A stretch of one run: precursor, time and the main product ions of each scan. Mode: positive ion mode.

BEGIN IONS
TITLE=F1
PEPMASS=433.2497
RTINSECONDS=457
433.2559 100
293.1722 22
321.2044 12
415.2484 6
294.1766 5
322.2060 3
431.2605 2
251.1264 2
405.2585 2
416.2492 1
377.2319 1
393.2956 1
431.2396 1
242.2828 1
111.0801 1
125.0958 1
275.1654 1
END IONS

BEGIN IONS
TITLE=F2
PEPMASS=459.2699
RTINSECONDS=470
299.1486 100
171.0136 72
121.0132 48
137.0080 44
153.0035 24
281.1385 22
300.1510 20
263.1277 20
459.2751 16
297.1336 12
155.0188 12
122.0129 10
279.1224 10
172.0154 8
301.1481 8
315.1450 8
91.0548 7
173.0115 5
138.0084 5
END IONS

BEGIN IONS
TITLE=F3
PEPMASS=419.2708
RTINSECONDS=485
419.2767 100
417.2622 39
401.2673 7
END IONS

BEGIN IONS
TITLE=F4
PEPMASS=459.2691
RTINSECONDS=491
299.1493 100
171.0141 65
121.0132 46
137.0084 44
281.1395 32
459.2747 24
300.1514 22
153.0033 21
263.1273 17
297.1341 16
155.0195 15
279.1232 12
315.1436 8
172.0146 7
91.0546 6
301.1483 6
282.1435 5
122.0141 5
138.0084 5
173.0104 4
END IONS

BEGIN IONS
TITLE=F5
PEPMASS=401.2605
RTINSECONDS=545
401.2664 100
311.2946 19
312.2990 4
367.1068 3
340.1197 2
341.1245 1
69.0701 1
296.2949 1
END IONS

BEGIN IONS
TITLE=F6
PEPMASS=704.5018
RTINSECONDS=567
704.5104 100
400.2693 1
401.2672 1
702.4976 1
522.3809 1
184.0734 1
403.2832 1
504.3686 1
418.2795 1
547.4683 1
END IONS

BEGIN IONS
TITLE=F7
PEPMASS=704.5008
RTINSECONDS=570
704.5111 100
400.2690 2
445.2888 1
401.2648 1
702.4932 1
184.0733 1
418.2790 1
144.1000 1
403.2818 1
522.3825 1
504.3766 1
446.2955 1
437.2437 1
END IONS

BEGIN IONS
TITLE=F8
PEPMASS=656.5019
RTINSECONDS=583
656.5105 100
297.2413 2
149.0237 2
654.4949 1
319.2280 1
133.0866 1
89.0593 1
301.1421 1
279.1603 1
400.2717 1
418.2845 1
45.0328 1
341.2632 1
156.0342 1
376.2497 1
71.0848 1
205.0836 1
341.2067 1
375.2495 1
383.2187 1
327.2301 1
376.3196 1
381.2001 1
177.1113 1
301.2167 1
149.0957 1
184.0735 1
291.2321 1
END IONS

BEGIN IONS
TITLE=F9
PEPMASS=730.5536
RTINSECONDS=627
730.5627 100
184.0734 2
625.4800 1
428.3382 1
446.3479 1
502.3513 1
520.3639 1
END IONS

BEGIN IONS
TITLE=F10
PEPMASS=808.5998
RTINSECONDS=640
808.6104 100
806.5950 4
504.3692 2
522.3793 1
184.0736 1
END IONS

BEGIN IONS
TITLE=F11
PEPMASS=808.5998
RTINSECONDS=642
808.6102 100
806.5948 3
504.3685 2
522.3792 2
184.0737 1
505.3717 1
END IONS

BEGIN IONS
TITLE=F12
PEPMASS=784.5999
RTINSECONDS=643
784.6105 100
782.5952 7
184.0738 1
480.3696 1
522.3798 1
504.3691 1
498.3793 1
END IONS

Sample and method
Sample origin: Taonia atomaria
Mass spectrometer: LCMS q-Tof
Study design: Surface metabolome of the brown alga Taonia atomaria was monitored monthly from February to July 2017 at five Mediterranean sites with different trace metal contamination. The study relates surface metabolite profiles to season, site, and environmental parameters such as temperature and copper.
Preparation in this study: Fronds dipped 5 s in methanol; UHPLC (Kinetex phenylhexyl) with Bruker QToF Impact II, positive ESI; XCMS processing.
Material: algal surface extract
Extract: methanol, 5 s dip
Project: Taonia atomaria surface metabolome 2017 monitoring
MassIVE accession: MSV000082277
